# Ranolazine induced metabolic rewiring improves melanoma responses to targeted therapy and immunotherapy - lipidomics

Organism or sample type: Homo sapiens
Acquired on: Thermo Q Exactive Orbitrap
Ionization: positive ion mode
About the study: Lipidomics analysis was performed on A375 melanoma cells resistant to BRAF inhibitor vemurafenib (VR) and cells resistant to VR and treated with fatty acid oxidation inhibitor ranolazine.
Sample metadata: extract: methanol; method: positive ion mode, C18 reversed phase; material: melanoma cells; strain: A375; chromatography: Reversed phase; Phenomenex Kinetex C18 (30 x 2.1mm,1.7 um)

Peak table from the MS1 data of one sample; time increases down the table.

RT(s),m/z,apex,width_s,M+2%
286,171.0655,7.5e4,65,-
286,240.2327,6.4e4,17,-
286,292.1396,3.1e4,5,-
287,277.2853,2.2e5,9,-
287,166.0865,1.3e5,9,-
287,133.1357,4.7e4,30,-
287,367.1773,3.2e4,6,-
288,200.0597,1.6e5,5,-
288,399.1781,1.4e5,6,-
288,219.0907,1.4e5,5,-
288,203.1131,1.1e5,8,-
288,184.0821,7.2e4,5,-
288,261.1807,6.6e4,5,-
288,577.5195,5.9e4,5,-
288,297.1335,5.1e4,64,-
288,283.1175,4.9e4,44,-
288,236.2357,4.5e4,6,-
288,339.1423,4.3e4,5,-
288,250.2514,4.3e4,6,-
288,397.1843,3.2e4,8,-
290,193.1914,3.0e5,8,-
290,207.2070,1.9e5,8,-
290,365.1058,1.8e5,5,-
290,179.1756,9.7e4,5,-
290,230.2482,8.5e4,43,-
290,760.5857,6.3e4,16,-
290,341.1599,5.5e4,66,-
290,271.1167,4.1e4,14,-
290,353.1582,3.6e4,6,-
290,132.1810,2.8e4,6,-
290,309.1312,2.4e4,7,-
291,132.1437,9.5e4,21,-
291,132.1428,6.5e4,68,-
291,233.1493,4.5e4,8,-
292,164.9207,1.2e5,8,-
292,155.1237,3.4e4,5,-
